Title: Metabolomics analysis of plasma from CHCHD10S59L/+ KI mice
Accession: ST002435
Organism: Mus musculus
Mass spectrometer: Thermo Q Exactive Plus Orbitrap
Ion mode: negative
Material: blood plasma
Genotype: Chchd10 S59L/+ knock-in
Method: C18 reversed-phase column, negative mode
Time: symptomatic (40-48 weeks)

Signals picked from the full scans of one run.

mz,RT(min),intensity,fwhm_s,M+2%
292.154,11.43,2.9e5,3,-
327.218,11.44,3.5e5,5,-
258.916,11.44,1.5e5,39,-
118.926,11.44,3.2e5,9,-
331.213,11.44,2.1e5,4,-
367.174,11.44,1.6e5,3,-
326.904,11.45,1.7e5,106,-
117.918,11.46,7.3e5,3,-
267.161,11.46,5.2e5,9,-
230.986,11.47,2.3e5,8,-
342.229,11.47,2.2e5,5,-
395.100,11.48,3.0e5,3,-
401.117,11.49,5.1e5,3,-
469.105,11.49,2.3e5,3,-
225.150,11.49,1.9e5,3,-
463.088,11.49,1.6e5,3,-
241.145,11.49,1.5e5,4,-
327.113,11.49,3.5e5,4,-
347.185,11.49,3.9e5,4,-
284.224,11.49,2.9e5,3,-
118.926,11.51,3.4e5,3,-
351.179,11.51,3.4e5,6,-
270.172,11.51,2.4e5,3,-
333.208,11.52,2.1e5,5,-
335.223,11.53,3.4e5,3,-
114.989,11.53,1.7e5,28,-
253.145,11.53,1.7e5,4,-
277.142,11.53,4.8e5,3,-
345.130,11.53,1.7e5,2,-
240.161,11.53,2.0e5,6,-
405.265,11.53,1.7e5,3,-
285.208,11.54,2.2e5,4,-
242.082,11.54,1.6e5,3,-
261.114,11.55,1.5e5,3,-
399.203,11.55,5.0e5,4,-
346.178,11.55,4.4e5,3,-
416.375,11.56,3.7e5,3,-
228.160,11.56,2.4e5,4,-
543.256,11.57,3.9e5,5,-
341.197,11.57,1.7e5,4,-
259.192,11.57,2.0e5,8,-
263.166,11.57,1.8e5,3,-
431.229,11.57,1.7e5,3,-
115.932,11.57,1.6e5,5,-
611.244,11.57,1.4e5,5,-
112.997,11.57,1.4e5,5,-
407.281,11.57,8.1e5,5,-
255.122,11.57,1.8e5,9,-
187.133,11.58,8.9e5,10,-
118.926,11.58,2.8e5,3,-
356.154,11.58,1.5e5,4,-
295.154,11.58,2.3e5,6,-
327.180,11.58,1.4e5,4,-
456.334,11.59,6.0e5,4,-
228.169,11.59,2.3e5,4,-
303.218,11.59,2.2e5,4,-
356.245,11.59,3.4e5,17,-
239.165,11.59,3.0e5,5,-
118.926,11.59,2.9e5,2,-
297.169,11.60,1.8e5,4,-
338.196,11.60,4.0e5,3,-
201.149,11.60,3.5e5,4,-
480.334,11.60,2.2e5,4,-
457.338,11.60,1.6e5,5,-
157.086,11.61,3.3e5,10,-
358.261,11.61,2.3e5,9,-
283.156,11.61,2.5e5,3,-
309.168,11.61,2.3e5,3,-
504.334,11.61,1.5e5,4,-
253.145,11.63,2.6e5,3,-
351.180,11.64,5.5e5,3,-
473.253,11.64,3.7e5,3,-
118.926,11.64,2.9e5,1,-
387.240,11.64,1.5e5,3,-
405.265,11.64,1.4e5,4,-
385.235,11.64,1.9e5,3,-
419.167,11.64,1.6e5,4,-
492.355,11.64,1.5e5,3,-
541.240,11.64,1.4e5,3,-
420.251,11.65,1.4e5,3,-
208.098,11.65,2.8e5,4,-
245.176,11.65,1.9e5,5,-
118.926,11.66,3.1e5,4,-
267.115,11.66,2.9e5,4,-
497.240,11.66,3.5e5,3,-
237.150,11.66,2.4e5,3,-
293.176,11.66,2.0e5,4,-
329.234,11.67,3.6e5,7,-
281.137,11.67,2.5e5,4,-
343.250,11.67,1.4e5,10,-
353.234,11.69,2.3e5,5,-
301.166,11.69,1.5e5,5,-
273.208,11.70,7.0e5,4,-
241.145,11.70,4.3e5,5,-
473.328,11.71,3.8e5,3,-
118.926,11.71,2.7e5,2,-
519.334,11.71,1.9e5,3,-
432.334,11.71,3.0e5,5,-
193.087,11.71,2.6e5,5,-
541.316,11.71,1.8e5,3,-
113.988,11.72,5.2e5,121,-
313.203,11.72,1.7e5,6,-
257.049,11.73,4.1e5,3,-
104.953,11.74,2.7e5,212,-
499.172,11.74,2.1e5,3,-
118.926,11.74,3.0e5,1,-
315.218,11.74,2.0e5,4,-
351.180,11.75,4.1e5,4,-
339.218,11.77,4.1e5,6,-
433.182,11.77,1.7e5,3,-
365.195,11.77,5.2e5,5,-
335.223,11.77,2.0e5,6,-
323.223,11.77,1.5e5,3,-
298.239,11.77,1.4e5,3,-
117.918,11.78,7.8e5,21,-
347.146,11.78,6.5e5,3,-
341.129,11.78,1.8e5,3,-
409.116,11.78,1.6e5,3,-
415.133,11.79,2.6e5,3,-
341.161,11.79,1.6e5,3,-
455.275,11.79,4.8e5,3,11
523.262,11.79,2.6e5,4,-
483.121,11.79,1.4e5,3,-
360.276,11.81,3.8e5,3,-
269.176,11.81,4.5e5,5,-
458.350,11.83,2.6e5,5,-
379.211,11.85,1.9e5,5,-
146.923,11.85,1.7e5,50,-
358.261,11.85,1.7e5,4,-
118.926,11.86,3.0e5,7,-
315.197,11.86,2.9e5,3,-
383.185,11.86,1.7e5,3,-
281.176,11.86,3.6e5,4,-
114.989,11.87,1.6e5,3,-
340.250,11.88,2.1e5,4,-
253.181,11.88,1.8e5,4,-
284.224,11.88,1.5e5,4,-
355.211,11.88,6.7e5,3,-
118.926,11.88,2.8e5,1,-
307.156,11.88,1.6e5,5,-
423.199,11.89,2.4e5,3,-
360.194,11.89,1.9e5,3,-
118.926,11.91,2.7e5,1,-
569.158,11.91,1.6e5,3,-
311.185,11.91,7.3e5,3,-
433.183,11.91,6.5e5,3,-
379.172,11.91,3.1e5,4,-
501.171,11.91,2.7e5,3,-
427.166,11.91,1.7e5,3,-
291.161,11.92,3.2e5,3,-
359.148,11.92,1.4e5,3,-
511.256,11.92,1.4e5,3,-
487.344,11.92,1.5e5,3,-
146.960,11.94,6.3e5,59,-
349.239,11.94,1.4e5,3,-
114.989,11.94,1.7e5,13,-
283.153,11.95,3.1e5,3,-
360.276,11.96,6.3e5,3,-
118.926,11.96,2.9e5,5,-
301.239,11.96,3.3e5,4,-
353.234,11.98,2.4e5,7,-
358.261,11.98,1.8e5,4,-
114.933,11.98,5.2e5,13,-
201.149,11.98,4.4e5,12,-
279.160,12.00,1.9e5,4,-
327.218,12.01,5.8e5,4,-
118.926,12.01,2.3e5,1,-
307.153,12.01,5.2e5,3,-
447.199,12.01,2.8e5,4,-
347.148,12.01,1.5e5,3,-
379.211,12.01,8.0e5,4,-
391.138,12.01,4.0e5,4,-
375.141,12.01,1.8e5,3,-
491.339,12.02,1.4e5,7,-
355.211,12.02,8.5e5,3,-
309.208,12.02,4.4e5,5,-
359.245,12.02,3.2e5,5,-
267.197,12.03,4.8e5,4,-
423.199,12.03,2.8e5,3,-
359.208,12.03,1.8e5,4,-
459.126,12.03,1.5e5,4,-
241.181,12.03,4.1e5,4,-
227.165,12.03,3.0e5,3,-
437.292,12.04,3.9e5,3,-
449.214,12.04,2.2e5,4,-
445.297,12.04,1.6e5,4,-
381.227,12.04,4.9e5,5,-
285.208,12.05,3.3e5,4,-
391.287,12.06,1.6e5,3,-
373.162,12.07,2.0e5,3,-
118.926,12.07,2.7e5,4,-
305.174,12.08,6.3e5,3,-
416.176,12.08,1.4e5,3,-
247.171,12.09,1.6e5,3,-
415.172,12.09,5.3e5,3,-
361.162,12.09,4.4e5,3,-
483.160,12.09,2.3e5,3,-
384.276,12.09,1.8e5,4,-
429.149,12.09,1.8e5,3,-
409.155,12.09,1.7e5,3,-
